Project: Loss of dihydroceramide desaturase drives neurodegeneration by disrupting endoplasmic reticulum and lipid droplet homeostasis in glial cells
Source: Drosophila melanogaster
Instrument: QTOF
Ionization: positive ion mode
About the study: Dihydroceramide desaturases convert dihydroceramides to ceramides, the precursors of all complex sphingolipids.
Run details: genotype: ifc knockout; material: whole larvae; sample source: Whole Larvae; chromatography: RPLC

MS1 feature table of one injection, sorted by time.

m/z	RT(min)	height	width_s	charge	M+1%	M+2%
567.439	15.50	1.7e3	7	1	42	-
912.451	15.51	3.0e3	9	1	53	-
861.549	15.51	2.2e3	6	-	-	-
774.445	15.51	1.8e3	9	1	45	-
934.433	15.51	1.4e3	11	-	-	-
552.462	15.52	7.0e3	6	1	54	-
517.429	15.52	4.7e3	30	-	-	-
826.459	15.52	2.7e3	10	1	48	-
557.418	15.53	5.9e3	5	1	37	-
796.584	15.53	5.1e3	7	-	-	-
573.391	15.53	1.7e3	6	-	-	-
589.519	15.53	1.6e3	6	1	46	-
339.345	15.53	2.8e3	63	-	-	-
152.107	15.53	1.6e3	17	-	-	-
285.240	15.54	2.9e3	5	-	-	-
419.316	15.55	5.6e3	44	-	-	-
497.420	15.55	2.6e3	6	-	-	-
537.373	15.55	2.0e3	8	-	-	-
797.588	15.56	2.6e3	6	1	32	-
201.102	15.56	2.3e3	8	-	-	-
601.519	15.57	9.5e3	8	1	40	10
271.227	15.57	8.4e3	6	1	21	-
274.274	15.57	3.9e3	20	-	-	-
123.084	15.57	2.2e3	5	-	-	-
149.023	15.57	2.1e3	21	-	-	-
129.102	15.57	1.7e3	13	-	-	-
109.101	15.57	1.6e3	20	-	-	-
795.514	15.58	5.9e3	6	1	48	17
596.525	15.58	4.6e3	7	-	-	-
88.087	15.58	3.5e3	20	-	-	-
296.258	15.58	2.7e3	22	-	-	-
304.300	15.58	2.2e3	53	-	-	-
593.372	15.58	1.7e3	7	1	43	-
651.352	15.58	1.4e3	7	1	47	-
773.533	15.58	3.9e3	6	-	-	-
191.179	15.58	2.4e3	6	-	-	-
589.361	15.58	2.3e3	6	-	-	-
817.496	15.58	2.3e3	5	1	46	-
391.284	15.58	1.9e3	43	-	-	-
667.376	15.58	1.8e3	7	1	46	-
577.396	15.58	1.6e3	6	1	56	-
599.389	15.59	7.7e3	7	1	35	12
209.190	15.59	3.1e3	6	-	-	-
97.075	15.59	2.8e3	20	-	-	-
568.492	15.59	2.8e3	7	-	-	-
598.539	15.59	2.7e3	8	1	36	-
729.345	15.59	2.5e3	6	1	46	-
616.379	15.59	2.4e3	7	1	34	-
301.238	15.59	1.6e3	6	-	-	-
95.086	15.59	1.6e3	12	-	-	-
567.473	15.59	1.6e3	7	-	-	-
554.466	15.59	1.4e3	10	1	45	-
582.509	15.60	4.2e3	8	1	49	-
85.051	15.60	2.9e3	19	-	-	-
575.410	15.60	2.9e3	7	-	-	-
488.394	15.60	1.9e3	20	-	-	-
186.222	15.60	1.7e3	23	-	-	-
633.506	15.60	1.7e3	12	1	53	-
111.091	15.61	2.1e3	16	-	-	-
597.528	15.61	2.1e3	6	-	-	-
198.953	15.61	1.7e3	10	-	-	-
228.196	15.61	1.4e3	24	-	-	-
131.163	15.62	2.6e3	24	-	-	-
118.123	15.62	2.0e3	23	-	-	-
506.421	15.62	1.8e3	19	-	-	-
332.331	15.63	3.2e3	46	-	-	-
225.209	15.63	1.8e3	13	-	-	-
139.123	15.63	3.0e3	36	-	-	-
425.215	15.63	1.6e3	17	-	-	-
104.134	15.64	9.0e3	43	-	-	-
441.297	15.64	2.2e3	16	1	36	-
768.575	15.65	4.3e3	6	1	55	-
686.182	15.66	3.0e3	6	1	66	-
113.082	15.66	2.6e3	18	-	-	-
135.084	15.66	2.0e3	78	-	-	-
160.181	15.66	1.9e3	18	-	-	-
662.608	15.66	1.6e3	18	-	-	-
318.241	15.66	1.5e3	16	-	-	-
698.494	15.67	5.4e3	7	1	54	17
220.935	15.67	2.1e3	17	-	-	-
136.112	15.67	1.9e3	45	-	-	-
104.107	15.68	1.8e3	20	-	-	-
810.573	15.68	1.5e3	4	1	60	-
142.159	15.68	1.5e3	24	-	-	-
241.222	15.68	1.4e3	13	-	-	-
317.241	15.68	2.0e3	16	-	-	-
688.180	15.68	1.6e3	5	-	-	-
239.225	15.69	3.7e3	13	-	-	-
146.165	15.69	2.8e3	24	-	-	-
93.037	15.69	1.4e3	13	-	-	-
100.076	15.70	1.9e3	13	-	-	-
573.392	15.70	1.9e3	7	-	-	-
764.580	15.70	1.5e3	11	-	-	-
326.378	15.70	1.4e3	16	-	-	-
744.493	15.71	2.4e3	4	1	48	-
153.139	15.72	2.9e3	46	-	-	-
808.520	15.72	2.7e3	6	1	52	-
625.590	15.72	2.0e3	22	1	57	-
84.960	15.72	2.8e3	42	-	-	-
557.418	15.73	6.2e3	6	1	43	-
552.463	15.73	3.4e3	6	-	-	-
774.529	15.73	2.7e3	7	1	59	-
778.478	15.74	3.8e3	7	1	60	23
827.627	15.74	2.4e3	7	-	-	-
138.092	15.74	2.4e3	21	-	-	-
938.467	15.74	2.1e3	6	1	51	-
1480.036	15.74	1.4e3	5	1	91	47
841.643	15.75	4.4e3	6	1	69	20
852.476	15.75	2.7e3	6	1	45	-
828.628	15.75	2.2e3	7	-	-	-
584.525	15.75	1.7e3	5	-	-	-
85.910	15.75	1.6e3	48	-	-	-
960.449	15.75	1.5e3	7	1	61	-
599.503	15.76	3.0e3	7	-	-	-
490.338	15.76	1.6e3	19	-	-	-
800.461	15.76	1.5e3	6	1	51	-
563.407	15.76	1.4e3	5	-	-	-
1215.767	15.77	7.5e3	5	1	83	34
1231.741	15.77	4.6e3	5	1	68	38
497.420	15.77	3.1e3	6	-	-	-
1237.823	15.77	2.1e3	5	1	77	43
541.463	15.77	2.0e3	5	-	-	-
1252.843	15.77	1.7e3	5	1	44	-
504.353	15.77	1.7e3	21	-	-	-
765.513	15.77	1.4e3	7	-	-	-
457.462	15.77	8.2e3	5	1	32	-
587.389	15.77	2.4e3	5	1	33	-
570.510	15.77	1.4e3	5	-	-	-
598.540	15.78	4.2e3	6	1	52	-
155.129	15.78	2.5e3	22	-	-	-
561.392	15.79	2.0e3	3	1	48	-
583.433	15.79	2.0e3	4	1	41	-
624.592	15.79	1.6e3	11	-	-	-
545.418	15.80	4.9e3	5	1	47	-
578.478	15.80	1.5e3	4	1	60	-
850.251	15.81	1.0e4	5	1	78	63
724.488	15.81	4.0e3	5	1	45	-
749.518	15.81	1.7e3	3	1	67	-
942.525	15.82	2.8e3	3	1	41	-
839.513	15.82	1.0e4	4	1	43	-
890.510	15.82	8.0e3	3	1	50	16
812.495	15.82	7.3e3	4	1	45	41
952.480	15.82	2.8e3	12	1	43	-
936.501	15.82	1.8e3	3	1	64	-
855.487	15.82	1.8e3	3	-	-	-
958.498	15.82	1.7e3	3	-	-	-
838.496	15.83	2.2e3	5	-	-	-
776.590	15.83	2.0e3	11	-	-	-
542.443	15.83	1.5e3	5	-	-	-
1135.286	15.83	1.5e3	2	2	128	-
861.655	15.84	3.6e3	11	1	55	-
1494.055	15.84	2.7e3	7	1	107	59
816.506	15.84	2.5e3	11	-	-	-
1124.292	15.84	1.8e3	3	2	162	-
1490.566	15.85	3.4e3	5	2	103	-
1188.295	15.85	1.6e3	3	-	-	-
786.024	15.85	1.5e3	9	-	-	-
868.514	15.85	1.5e3	4	-	-	-
1144.309	15.86	4.2e3	8	2	72	-
1517.063	15.86	2.2e3	6	-	-	-
852.505	15.86	2.2e3	10	-	-	-
1515.563	15.86	1.8e3	7	-	-	-
763.025	15.86	1.8e3	9	-	-	-
1155.807	15.86	1.4e3	9	-	-	-
1472.067	15.87	4.7e3	6	1	82	41
1149.791	15.87	2.3e3	9	2	97	-
1128.298	15.87	1.8e3	7	2	109	-
817.510	15.87	1.4e3	4	-	-	-
751.529	15.87	4.0e3	7	2	101	-
1529.070	15.87	1.8e3	8	-	-	-
1219.783	15.87	1.6e3	9	-	-	-
833.673	15.87	1.5e3	3	-	-	-
1143.306	15.88	3.8e3	8	-	-	-
1475.085	15.89	9.4e3	6	2	184	-
1145.311	15.89	1.7e3	8	-	-	-
1520.073	15.89	1.7e3	5	2	159	-
1109.317	15.90	8.3e3	6	2	126	-
184.073	15.90	7.7e3	8	-	-	-
1117.301	15.90	2.4e3	7	1	94	-
1517.567	15.90	2.2e3	6	-	-	-
1515.063	15.90	1.4e3	6	-	-	-
745.049	15.91	4.4e3	7	-	-	-
385.755	15.91	1.7e3	9	-	-	-
1494.568	15.91	1.6e3	7	-	-	-
1516.058	15.92	2.5e3	8	-	-	-
800.530	15.92	2.5e3	13	1	66	-
1518.067	15.92	2.0e3	7	-	-	-
1129.299	15.92	1.7e3	8	-	-	-
1554.066	15.92	1.7e3	8	1	134	-
1521.578	15.92	1.5e3	6	-	-	-
1554.569	15.92	1.5e3	7	2	151	-
1143.807	15.92	4.9e3	8	-	-	-
1117.803	15.92	3.0e3	7	-	-	-
1163.299	15.92	2.3e3	10	-	-	-
681.577	15.92	2.1e3	17	-	-	-
1521.079	15.92	2.1e3	7	-	-	-
1516.564	15.92	2.0e3	7	-	-	-
1149.289	15.92	1.8e3	8	-	-	-
649.528	15.92	1.6e3	6	-	-	-
1154.303	15.93	3.0e3	9	2	152	-
1188.296	15.93	1.9e3	4	2	131	-
139.123	15.93	1.9e3	5	-	-	-
930.499	15.94	4.7e3	10	1	45	-
1150.791	15.94	1.9e3	9	2	130	-
403.233	15.94	1.8e3	5	-	-	-
778.035	15.94	1.6e3	10	-	-	-
853.508	15.95	2.1e3	10	-	-	-
817.511	15.95	1.4e3	4	-	-	-
1489.597	15.96	2.3e3	3	-	-	-
874.487	15.96	2.0e3	12	1	53	-
1162.797	15.96	2.0e3	9	1	78	-
282.280	15.96	1.6e3	4	-	-	-
1499.087	15.96	1.5e3	3	2	167	-
522.597	15.97	9.7e3	8	1	37	-
890.511	15.97	4.8e3	4	1	52	-
1122.820	15.97	2.5e3	10	2	71	-
523.376	15.97	1.0e4	3	1	32	15
991.814	15.97	7.8e3	3	1	65	20
1133.318	15.97	6.8e3	4	2	134	-
485.420	15.97	6.2e3	4	1	29	-
575.390	15.97	2.1e3	3	-	-	-
516.426	15.97	2.0e3	6	-	-	-
274.274	15.97	1.7e3	6	-	-	-
339.345	15.97	1.6e3	4	-	-	-
1512.598	15.98	2.7e3	3	2	264	-
153.139	15.98	2.1e3	6	-	-	-
586.540	15.98	2.1e3	3	-	-	-
1512.096	15.99	7.0e3	4	1	101	70
757.054	15.99	6.7e3	5	1	24	-
865.528	15.99	4.6e3	3	1	63	-
838.506	15.99	4.1e3	3	-	-	-
859.529	15.99	3.4e3	4	1	45	-
1180.820	15.99	1.6e3	2	-	-	-
864.511	15.99	1.6e3	5	-	-	-
1169.321	15.99	1.5e3	2	2	117	-
1146.325	16.00	8.7e3	3	2	130	-
837.548	16.00	5.6e3	8	-	-	-
916.526	16.00	3.5e3	3	1	48	-
1525.104	16.01	2.9e3	6	2	187	-
900.503	16.01	1.5e3	2	-	-	-
879.523	16.01	1.4e3	2	-	-	-
854.575	16.02	4.6e3	7	1	52	-
1189.814	16.02	2.0e3	3	-	-	-
827.546	16.02	1.7e3	15	-	-	-
542.444	16.02	1.6e3	4	-	-	-
1227.820	16.02	1.5e3	2	-	-	-
803.550	16.02	1.5e3	3	-	-	-
838.543	16.02	3.5e3	6	-	-	-
1567.593	16.03	1.5e3	14	-	-	-
125.000	16.05	1.7e3	12	-	-	-
1148.339	16.06	7.1e3	12	2	131	-
777.544	16.06	4.3e3	11	2	79	-
1527.116	16.07	8.6e3	11	2	201	-
771.064	16.07	4.3e3	13	-	-	-
760.420	16.07	2.2e3	4	-	-	-
1156.323	16.07	2.4e3	13	2	129	-
1546.601	16.07	1.4e3	4	-	-	-
1540.619	16.08	2.5e3	12	2	168	-
1535.605	16.08	2.0e3	8	2	116	-
1581.101	16.09	1.5e3	9	2	98	-
728.522	16.10	9.6e3	7	1	51	-
1183.832	16.10	2.9e3	13	-	-	-
1530.122	16.10	2.1e3	11	-	-	-
1191.322	16.10	1.7e3	14	-	-	-
1167.318	16.10	1.6e3	15	2	119	-
1572.607	16.11	2.1e3	10	1	67	-
1568.094	16.11	2.1e3	12	1	78	73
1568.595	16.11	1.8e3	7	1	120	-
1188.312	16.11	1.7e3	8	2	135	-
1190.819	16.11	2.5e3	13	-	-	-
398.763	16.11	1.8e3	11	-	-	-
789.041	16.11	1.6e3	7	-	-	-
1168.321	16.11	1.6e3	14	-	-	-
1228.321	16.11	1.6e3	7	-	-	-
664.491	16.12	4.3e3	6	1	42	-
1193.325	16.12	2.8e3	13	1	105	-
1202.321	16.12	2.3e3	13	-	-	-
1573.109	16.12	1.7e3	11	-	-	-
1182.329	16.13	3.1e3	13	2	141	-
1194.830	16.13	1.6e3	12	-	-	-
1183.332	16.14	4.1e3	13	1	37	-
826.544	16.14	2.8e3	16	-	-	-
1227.818	16.14	2.3e3	9	-	-	-
803.550	16.14	1.6e3	8	-	-	-
864.566	16.15	3.9e3	6	-	-	-
658.524	16.15	3.1e3	9	-	-	-
978.496	16.15	2.2e3	9	-	-	-
1189.815	16.15	2.0e3	9	2	106	-
257.211	16.15	1.8e3	6	-	-	-
802.605	16.15	1.6e3	9	1	64	-
885.546	16.16	4.3e3	6	1	52	-
887.670	16.16	4.1e3	15	1	50	-
1223.319	16.16	1.6e3	5	2	81	-
842.521	16.16	2.3e3	16	-	-	-
1201.821	16.16	1.6e3	8	1	95	-
863.564	16.17	7.8e3	6	-	-	-
1193.828	16.17	3.5e3	13	-	-	-
878.519	16.17	2.2e3	16	1	78	-
118.122	16.17	1.5e3	7	-	-	-
457.461	16.18	2.4e3	12	-	-	-
311.258	16.18	1.8e3	7	-	-	-
882.597	16.18	1.7e3	6	-	-	-
1222.815	16.18	1.5e3	5	-	-	-
1227.319	16.19	1.5e3	7	-	-	-
956.514	16.20	4.0e3	15	1	51	-
785.517	16.20	1.9e3	2	-	-	-
864.515	16.20	1.9e3	10	-	-	-
838.512	16.21	6.0e3	8	1	50	64
138.092	16.21	2.1e3	11	-	-	-
865.530	16.21	7.4e3	8	1	53	15
916.525	16.21	5.9e3	8	1	45	-
900.502	16.21	1.8e3	8	-	-	-
88.088	16.21	1.5e3	8	-	-	-
296.258	16.22	1.7e3	8	-	-	-
304.300	16.22	1.4e3	12	-	-	-
673.548	16.23	1.5e3	6	-	-	-
601.405	16.24	3.1e3	5	1	46	-
1470.049	16.24	3.0e3	4	1	91	49
609.593	16.24	2.2e3	13	1	60	-
1492.035	16.24	1.4e3	2	1	100	65
612.556	16.25	7.6e3	5	1	40	13
793.560	16.25	3.8e3	5	2	89	-
545.418	16.25	2.8e3	4	1	46	-
577.427	16.25	1.5e3	3	-	-	-
146.165	16.25	1.4e3	4	-	-	-
1448.068	16.26	5.8e3	5	1	89	44
598.540	16.26	2.1e3	5	-	-	-
584.525	16.26	1.7e3	5	1	44	-
1138.809	16.26	1.5e3	3	-	-	-
942.541	16.26	1.5e3	5	1	52	-
734.470	16.26	5.2e3	5	1	43	15
572.471	16.26	1.8e3	5	1	39	-
783.070	16.27	1.5e3	10	-	-	-
728.462	16.28	4.4e3	8	1	43	-
540.462	16.28	3.7e3	7	1	46	-
652.570	16.29	7.4e3	20	1	25	-
777.611	16.29	5.7e3	8	1	46	15
1542.145	16.29	5.0e3	8	1	109	-
1401.987	16.29	4.2e3	5	1	89	43
752.529	16.30	1.9e3	7	-	-	-
209.191	16.30	1.5e3	5	-	-	-
1478.046	16.31	4.2e3	5	1	104	47
1496.564	16.31	2.0e3	6	1	62	-
1496.065	16.32	6.2e3	7	1	109	47
744.554	16.32	3.5e3	15	1	60	-
1544.137	16.32	3.0e3	8	-	-	-
1572.155	16.32	1.9e3	3	-	-	-
1530.140	16.32	1.7e3	6	1	95	78
568.458	16.33	3.7e3	6	-	-	-
1572.142	16.33	2.4e3	6	-	-	-
1573.125	16.33	1.8e3	4	1	61	-
1151.313	16.33	1.7e3	7	2	140	-
1532.606	16.33	1.5e3	6	-	-	-
1534.111	16.33	1.4e3	5	-	-	-
1590.141	16.34	2.5e3	5	-	-	-
1543.604	16.34	1.8e3	6	1	86	-
766.558	16.35	8.8e3	6	1	46	-
795.575	16.35	6.6e3	6	2	84	-
1579.143	16.35	1.5e3	4	2	197	-
913.686	16.36	3.9e3	7	1	57	-
889.664	16.36	2.3e3	7	1	64	-
1533.111	16.36	1.9e3	7	-	-	-
1187.863	16.36	1.7e3	4	-	-	-
826.499	16.36	1.6e3	8	-	-	-
1198.356	16.36	4.0e3	5	2	122	-
1591.145	16.36	3.1e3	5	1	55	-
749.534	16.36	2.8e3	6	1	48	-
803.561	16.36	1.5e3	9	2	71	-
797.080	16.36	1.5e3	4	-	-	-
982.530	16.36	1.4e3	9	-	-	-
807.069	16.37	9.8e3	2	-	-	-
1162.810	16.37	1.5e3	3	-	-	-
874.554	16.38	8.1e3	6	1	47	13
891.543	16.38	3.7e3	4	1	49	-
771.517	16.38	2.6e3	7	-	-	-
832.507	16.38	2.3e3	6	1	54	-
864.528	16.38	2.2e3	3	1	74	69
994.557	16.38	1.7e3	2	-	-	-
942.541	16.39	2.5e3	4	1	59	-
1406.021	16.40	2.4e3	5	1	84	38
1164.819	16.40	1.4e3	2	-	-	-
673.547	16.40	1.4e3	22	-	-	-
1522.078	16.41	3.4e3	4	1	93	44
1500.098	16.41	6.9e3	5	1	88	45
802.558	16.41	2.2e3	10	-	-	-
403.233	16.42	2.5e3	26	-	-	-
519.441	16.44	1.0e4	6	1	42	-
677.582	16.44	8.1e3	13	1	44	15
668.618	16.44	4.3e3	10	1	48	18
755.481	16.45	5.3e3	13	1	45	15
1466.013	16.45	2.0e3	10	-	-	-
803.627	16.46	9.4e3	13	-	-	-
311.258	16.46	7.7e3	6	1	27	-
1070.862	16.46	1.8e3	10	1	42	-
97.064	16.46	1.7e3	11	-	-	-
425.363	16.46	1.5e3	23	1	34	-
82.914	16.46	1.4e3	4	-	-	-
537.450	16.46	2.7e3	6	-	-	-
1454.520	16.46	2.6e3	7	1	71	-
280.263	16.46	1.8e3	23	-	-	-
